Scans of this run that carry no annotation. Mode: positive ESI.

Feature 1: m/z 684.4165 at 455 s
(89.0587,40)
(133.0846,70)
(177.1091,28)
(216.9224,46)
(226.9520,80)
(255.2314,542)
(256.2332,116)
(307.2645,81)
(603.3668,23)
(618.3729,38)
(618.8811,45)
(684.4149,999)

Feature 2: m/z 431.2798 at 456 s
(90.9774,96)
(158.9648,81)
(226.9502,43)
(311.2950,61)
(429.2663,58)
(431.2798,999)

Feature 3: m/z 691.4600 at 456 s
(200.9516,45)
(216.9220,49)
(226.9515,111)
(232.9094,27)
(305.2494,90)
(662.3976,35)
(689.4262,70)
(689.9197,49)
(691.4598,999)

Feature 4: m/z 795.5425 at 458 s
(794.4828,16)
(794.9796,15)
(795.5434,999)

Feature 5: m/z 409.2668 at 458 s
(90.9755,403)
(409.2654,999)

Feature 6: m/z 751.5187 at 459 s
(750.4517,13)
(750.9564,8)
(751.5181,999)

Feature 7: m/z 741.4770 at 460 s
(103.0764,14)
(128.9555,17)
(147.1013,12)
(177.1129,10)
(200.9561,19)
(226.9503,13)
(262.9236,10)
(283.2622,11)
(336.9234,15)
(706.4288,20)
(706.9332,40)
(738.4545,74)
(738.9698,51)
(739.4612,43)
(739.9752,8)
(741.4766,999)

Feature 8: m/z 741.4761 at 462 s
(101.0555,13)
(128.9538,11)
(133.0828,11)
(177.1096,10)
(200.9519,28)
(218.9190,10)
(226.9492,31)
(262.9227,13)
(283.2642,29)
(336.9293,25)
(672.4026,11)
(738.4550,269)
(738.9550,182)
(739.4569,108)
(739.9668,28)
(741.4761,999)

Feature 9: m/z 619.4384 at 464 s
(269.9370,7)
(289.9437,8)
(331.9544,15)
(351.9632,8)
(352.9456,5)
(353.9563,7)
(373.9667,6)
(393.9708,26)
(413.9767,22)
(415.9728,18)
(455.9879,23)
(457.9798,11)
(475.9937,29)
(477.9916,50)
(478.9926,5)
(540.0060,125)
(541.0087,7)
(558.0176,43)
(597.0231,6)
(619.4394,999)

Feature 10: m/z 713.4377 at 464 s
(128.9538,13)
(144.0765,12)
(200.9521,14)
(226.9510,17)
(281.2490,20)
(282.2524,14)
(283.2621,33)
(307.2603,26)
(519.2521,14)
(626.3646,14)
(710.4340,13)
(710.7656,15)
(711.4493,28)
(713.4374,999)

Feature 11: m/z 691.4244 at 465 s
(133.0850,15)
(158.9653,23)
(216.9207,10)
(226.9521,13)
(283.2618,17)
(307.2619,33)
(362.9394,6)
(620.4426,13)
(688.9128,6)
(689.4235,9)
(691.4231,999)

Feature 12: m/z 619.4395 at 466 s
(125.9917,14)
(269.9349,28)
(274.9329,12)
(289.9416,29)
(290.9287,19)
(291.9376,18)
(308.9384,13)
(329.9576,27)
(331.9524,61)
(333.9484,18)
(349.9694,13)
(351.9615,52)
(352.9462,16)
(353.9530,13)
(354.9368,13)
(373.9663,20)
(393.9709,110)
(395.9658,28)
(411.9837,14)
(413.9799,56)
(415.9748,54)
(416.9576,12)
(455.9886,99)
(457.9866,28)
(475.9924,120)
(477.9880,183)
(478.9834,17)
(494.0025,15)
(540.0052,471)
(541.0052,40)
(558.0156,125)
(596.6874,31)
(597.0262,31)
(597.3589,23)
(602.0213,14)
(619.4396,999)

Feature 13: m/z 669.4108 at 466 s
(133.0919,6)
(200.9504,13)
(226.9534,14)
(283.2653,5)
(307.2624,48)
(393.2101,5)
(622.0261,13)
(626.0392,6)
(669.4098,999)

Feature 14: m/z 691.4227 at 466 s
(128.9519,40)
(158.9645,35)
(216.9221,87)
(226.9507,88)
(305.2490,49)
(312.8534,33)
(352.9008,42)
(437.1963,144)
(439.1862,47)
(625.3848,264)
(625.8876,176)
(626.3909,57)
(691.4225,999)

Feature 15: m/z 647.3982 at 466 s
(95.0869,7)
(133.0871,7)
(307.2604,23)
(308.2673,6)
(647.3967,999)

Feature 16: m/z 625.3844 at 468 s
(289.9450,11)
(307.2633,19)
(331.9525,20)
(351.9608,12)
(393.9703,26)
(413.9780,22)
(415.9749,15)
(455.9875,20)
(475.9947,26)
(477.9900,40)
(540.0051,116)
(541.0088,23)
(558.0180,35)
(622.0286,999)
(623.0312,262)
(625.3840,766)

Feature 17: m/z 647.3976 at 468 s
(216.9267,17)
(307.2594,44)
(581.3580,234)
(581.8597,225)
(582.3555,50)
(603.8685,28)
(645.3867,19)
(647.3976,999)

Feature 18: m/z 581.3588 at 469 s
(95.0849,7)
(133.0861,6)
(307.2628,29)
(308.2664,5)
(581.3583,999)

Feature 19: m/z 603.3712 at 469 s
(95.0851,7)
(158.9636,6)
(200.9527,10)
(307.2646,20)
(603.3717,999)

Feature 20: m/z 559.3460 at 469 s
(89.0598,6)
(133.0866,6)
(307.2633,27)
(308.2663,5)
(559.3450,999)

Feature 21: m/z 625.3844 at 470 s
(289.9419,11)
(331.9531,20)
(351.9626,14)
(393.9726,31)
(413.9810,17)
(415.9731,15)
(455.9855,26)
(457.9821,10)
(475.9933,31)
(477.9897,60)
(540.0068,122)
(541.0099,23)
(558.0176,46)
(559.3434,37)
(559.8483,26)
(622.0281,999)
(623.0320,271)
(625.3839,31)

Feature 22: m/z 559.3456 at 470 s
(95.0864,5)
(133.0848,5)
(307.2628,20)
(559.3450,999)

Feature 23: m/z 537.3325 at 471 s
(95.0857,7)
(109.1015,5)
(307.2640,27)
(308.2655,8)
(537.3322,999)

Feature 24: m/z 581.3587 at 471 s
(89.0603,10)
(109.0982,9)
(128.9541,26)
(158.9637,9)
(200.9507,11)
(307.2637,18)
(515.3177,79)
(515.8190,37)
(516.3270,19)
(581.3571,999)

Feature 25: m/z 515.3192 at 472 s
(95.0865,8)
(307.2648,21)
(515.3188,999)

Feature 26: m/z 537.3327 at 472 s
(83.0839,8)
(109.1025,7)
(200.9518,22)
(307.2627,22)
(537.3323,999)

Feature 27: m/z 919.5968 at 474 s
(307.2621,7)
(308.2662,6)
(919.5966,999)

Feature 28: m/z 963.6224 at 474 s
(133.0885,6)
(158.9651,8)
(226.9513,12)
(304.2683,6)
(307.2607,13)
(308.2673,7)
(831.5379,13)
(875.5638,6)
(960.6489,6)
(961.6176,8)
(963.6245,999)

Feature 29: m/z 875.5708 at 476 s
(875.5703,999)

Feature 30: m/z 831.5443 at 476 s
(831.5442,999)

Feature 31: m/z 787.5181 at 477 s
(787.5178,999)

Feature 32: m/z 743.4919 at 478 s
(743.4913,999)

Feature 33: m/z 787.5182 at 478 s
(787.5175,999)

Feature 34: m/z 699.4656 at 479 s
(699.4657,999)

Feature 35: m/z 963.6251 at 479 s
(158.9664,8)
(226.9526,13)
(307.2619,10)
(308.2654,17)
(963.6234,999)

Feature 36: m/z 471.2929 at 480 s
(200.9512,157)
(471.2928,999)

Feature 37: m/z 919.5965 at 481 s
(226.9516,5)
(307.2678,7)
(378.9144,6)
(644.0205,7)
(919.5976,999)

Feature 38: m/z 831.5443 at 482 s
(831.5442,999)

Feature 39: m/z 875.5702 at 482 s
(90.0653,7)
(200.9524,21)
(216.9209,7)
(226.9526,31)
(294.8776,9)
(336.9236,13)
(743.4991,24)
(875.5727,999)

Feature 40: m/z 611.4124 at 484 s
(158.9662,25)
(200.9522,236)
(216.9237,34)
(226.9496,53)
(283.2707,24)
(336.9250,31)
(547.3464,52)
(547.8492,21)
(611.4141,999)

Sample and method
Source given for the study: Marine Sediment
Acquired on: impact
Study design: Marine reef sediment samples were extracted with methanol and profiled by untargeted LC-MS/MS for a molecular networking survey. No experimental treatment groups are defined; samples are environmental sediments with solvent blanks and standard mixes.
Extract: 50% methanol
Method: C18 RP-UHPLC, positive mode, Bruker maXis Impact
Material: marine reef sediment
Project: SEED Sediment Samples Dec 2018
Tags: Marine Sediment, Reef, Soil
